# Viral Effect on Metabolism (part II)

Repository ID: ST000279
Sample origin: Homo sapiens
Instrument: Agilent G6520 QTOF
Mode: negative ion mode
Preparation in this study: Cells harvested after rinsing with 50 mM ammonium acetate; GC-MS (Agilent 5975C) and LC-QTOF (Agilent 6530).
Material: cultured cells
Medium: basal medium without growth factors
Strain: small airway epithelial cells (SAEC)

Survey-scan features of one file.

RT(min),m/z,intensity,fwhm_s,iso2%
5.70,756.475,8.9e2,27,-
5.72,234.999,9.0e2,40,-
5.73,352.037,1.7e3,41,-
5.75,279.080,1.1e3,27,-
5.75,366.060,1.1e3,11,-
5.77,188.940,1.6e3,14,-
5.77,352.857,8.8e2,28,-
5.78,135.972,8.8e2,11,-
5.80,344.981,1.2e3,26,-
5.80,210.917,9.5e2,34,-
5.85,112.986,1.1e3,28,-
5.88,194.057,1.1e3,16,-
5.93,430.970,1.2e3,8,-
5.93,347.009,1.1e3,27,-
5.97,157.013,2.4e3,24,-
5.97,344.985,1.2e3,15,-
5.98,341.021,1.0e3,8,-
6.00,155.946,8.8e2,48,-
6.02,194.987,1.2e3,29,-
6.05,307.013,1.2e3,10,-
6.05,291.102,1.1e3,14,-
6.07,414.253,1.1e3,31,-
6.07,262.075,9.7e2,10,-
6.10,416.265,1.0e3,50,-
6.10,334.144,8.8e2,24,-
6.12,119.136,1.3e3,35,-
6.12,258.921,9.3e2,37,-
6.13,174.058,1.7e3,116,-
6.13,433.293,1.3e3,55,-
6.13,265.028,1.2e3,27,-
6.13,289.075,1.2e3,13,-
6.13,235.045,9.4e2,5,-
6.15,316.062,1.0e3,28,-
6.18,305.028,9.0e2,24,-
6.20,164.036,1.7e3,29,-
6.22,248.048,1.8e3,18,-
6.22,351.095,1.1e3,46,-
6.22,208.932,1.0e3,9,-
6.23,379.082,9.0e2,56,-
6.25,136.937,2.0e3,181,-
6.25,327.014,1.2e3,35,-
6.25,165.025,9.3e2,21,-
6.27,215.036,1.7e3,134,-
6.27,263.039,1.6e3,10,-
6.28,115.076,2.4e3,140,-
6.28,447.274,9.6e2,7,-
6.28,352.856,9.2e2,66,-
6.30,253.075,2.5e3,15,-
6.30,503.161,1.0e3,44,-
6.32,188.939,1.8e3,150,-
6.32,276.049,1.1e3,133,-
6.33,242.178,9.2e2,13,-
6.35,269.043,1.5e3,84,-
6.35,194.986,1.3e3,27,-
6.37,204.913,1.8e3,148,-
6.37,271.018,1.1e3,11,-
6.37,242.174,9.3e2,28,-
6.38,194.055,1.1e3,9,-
6.38,307.016,9.8e2,7,-
6.38,341.031,9.0e2,24,-
6.40,307.011,1.3e3,26,-
6.40,480.972,9.3e2,13,-
6.45,122.967,2.6e3,168,-
6.45,232.924,1.7e3,110,-
6.47,261.057,1.9e3,62,-
6.48,183.007,1.1e3,85,-
6.48,447.273,1.0e3,13,-
6.50,334.140,8.8e2,7,-
6.52,289.062,2.2e3,4,-
6.52,365.264,1.1e3,43,-
6.52,242.177,8.9e2,26,-
6.53,386.817,9.6e2,96,-
6.55,377.085,1.2e3,13,-
6.55,365.109,1.2e3,37,-
6.58,248.048,1.7e3,26,-
6.60,250.030,9.4e2,6,-
6.62,327.019,1.5e3,8,-
6.62,394.979,1.4e3,25,-
6.63,220.065,1.2e3,68,-
6.63,347.011,1.1e3,94,-
6.63,316.064,9.8e2,28,-
6.68,344.993,1.3e3,7,-
6.68,365.261,1.1e3,10,-
6.70,263.045,2.0e3,26,-
6.72,327.017,1.5e3,44,-
6.72,265.028,1.3e3,15,-
6.72,157.016,1.1e3,9,-
6.73,173.957,1.4e3,95,-
6.73,194.983,1.1e3,19,-
6.73,447.271,9.4e2,46,-
6.73,334.144,9.0e2,100,-
6.73,347.085,8.9e2,19,-
6.75,465.109,8.9e2,23,-
6.77,380.974,1.5e3,44,-
6.78,305.033,1.9e3,33,-
6.78,176.983,1.8e3,164,-
6.78,433.293,1.4e3,88,-
6.80,311.168,1.3e3,113,-
6.80,377.088,1.1e3,8,-
6.80,303.051,1.0e3,34,-
6.82,307.015,1.3e3,17,-
6.82,194.056,1.3e3,42,-
6.82,156.952,1.2e3,29,-
6.82,303.048,1.0e3,11,-
6.82,235.000,1.0e3,60,-
6.82,271.018,9.1e2,7,-
6.83,291.100,1.0e3,44,-
6.85,351.092,1.1e3,24,-
6.85,354.852,8.9e2,130,-
6.87,780.027,1.1e3,292,-
6.90,448.260,9.7e2,79,-
6.92,119.136,1.4e3,22,-
6.92,265.031,1.2e3,15,-
6.92,134.973,1.1e3,136,-
6.92,432.262,9.8e2,147,-
6.93,257.046,1.4e3,67,-
6.93,377.083,9.5e2,10,-
6.95,380.975,2.2e3,89,-
6.95,234.051,9.1e2,12,-
6.98,234.048,1.4e3,64,-
6.98,192.068,1.3e3,62,-
6.98,258.921,1.0e3,26,-
7.00,194.934,1.2e3,19,-
7.00,94.981,9.7e2,62,-
7.00,210.921,9.3e2,21,-
7.03,117.059,1.1e3,20,-
7.03,377.086,1.0e3,42,-
7.05,98.952,1.2e3,161,-
7.07,341.026,1.3e3,22,-
7.07,262.073,1.2e3,32,-
7.08,112.985,1.2e3,20,-
7.10,330.980,2.5e3,88,-
7.10,119.976,8.8e2,93,-
7.12,210.916,1.0e3,10,-
7.15,156.954,1.0e3,21,-
7.18,132.936,1.4e3,163,-
7.18,580.963,9.6e2,96,-
7.20,202.052,2.4e3,53,-
7.20,158.082,1.1e3,67,-
7.20,132.996,1.1e3,129,-
7.20,237.089,9.0e2,37,-
7.22,220.065,1.5e3,85,-
7.23,117.057,1.5e3,18,-
7.23,269.045,1.4e3,10,-
7.23,365.264,1.2e3,61,-
7.23,208.935,1.0e3,49,-
7.25,181.068,1.1e3,37,-
7.27,263.043,1.9e3,39,-
7.27,271.010,1.2e3,28,-
7.27,186.976,9.3e2,43,-
7.28,199.169,1.7e3,66,-
7.28,194.938,1.6e3,31,-
7.28,174.059,1.3e3,94,-
7.28,581.366,1.1e3,116,-
7.30,286.102,2.4e3,110,-
7.30,253.020,2.4e3,129,-
7.30,292.989,1.2e3,37,-
7.30,174.956,1.1e3,82,-
7.32,135.971,1.4e3,207,-
7.33,269.247,1.2e3,170,-
7.35,255.027,2.2e3,167,-
7.35,217.003,9.2e2,20,-
7.37,275.106,1.5e3,63,-
7.37,194.986,1.2e3,15,-
7.37,307.017,1.1e3,19,-
7.37,156.950,9.3e2,16,-
7.37,416.266,9.3e2,39,-
7.38,183.007,1.1e3,23,-
7.38,144.993,1.1e3,57,-
7.42,351.095,1.2e3,23,-
7.42,530.965,1.1e3,148,-
7.42,114.926,8.9e2,32,-
7.45,844.947,1.7e3,87,-
7.45,1041.040,1.1e3,182,-
7.47,330.982,1.9e3,10,-
7.47,244.984,9.9e2,22,-
7.47,386.819,9.0e2,23,-
7.48,267.074,1.1e3,13,-
7.50,190.054,1.6e3,64,-
7.50,341.026,1.1e3,20,-
7.50,265.028,1.1e3,19,-
7.52,269.044,1.5e3,26,-
7.53,248.050,2.0e3,47,-
7.53,345.088,1.8e3,138,-
7.53,316.063,1.4e3,38,-
7.53,290.989,9.7e2,10,-
7.55,138.941,2.2e3,154,-
7.55,192.070,1.4e3,20,-
7.55,433.289,1.3e3,23,-
7.55,116.996,1.1e3,37,-
7.57,480.969,1.3e3,183,-
7.58,365.265,1.4e3,106,-
7.58,194.056,1.1e3,69,-
7.60,341.029,1.2e3,7,-
7.62,117.057,1.3e3,13,-
7.62,194.987,1.0e3,5,-
7.62,354.853,9.0e2,54,-
7.63,265.025,1.1e3,8,-
7.67,263.047,1.8e3,10,-
7.67,265.147,1.3e3,102,-
